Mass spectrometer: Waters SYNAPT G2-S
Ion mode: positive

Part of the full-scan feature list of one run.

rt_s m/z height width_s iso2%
793 982.377 4.3e3 7 -
794 1100.299 8.1e3 7 -
794 1098.065 6.0e3 6 -
794 1112.494 4.5e3 7 -
794 984.589 4.3e3 8 -
796 100.957 5.2e2 7 -
797 160.965 1.0e3 14 -
800 276.884 6.2e2 17 -
800 322.889 4.7e2 3 -
801 126.972 4.9e2 12 -
802 130.978 4.9e2 9 -
803 392.814 5.8e2 14 -
803 247.893 5.6e2 9 -
803 130.967 4.6e2 26 -
803 258.886 4.4e2 13 -
805 159.957 1.6e3 29 -
805 158.962 5.3e2 19 -
805 138.963 3.9e2 9 -
806 137.988 1.7e3 23 -
806 116.951 4.8e2 24 -
806 117.935 4.8e2 23 -
806 115.966 4.8e2 32 -
806 262.857 3.9e2 15 -
809 209.940 5.0e2 31 -
809 166.958 3.9e2 13 -
810 142.966 4.6e2 20 -
810 173.984 4.2e2 32 -
811 201.888 4.3e2 22 -
811 127.039 3.9e2 23 -
812 112.956 5.2e2 17 -
813 158.003 5.9e2 31 -
820 163.041 3.9e2 8 -
822 190.934 3.8e2 8 -
824 195.912 6.7e2 48 -
832 171.149 4.3e2 30 -
865 166.960 4.2e2 16 -
871 112.957 3.8e2 11 -
882 159.957 6.0e2 8 -
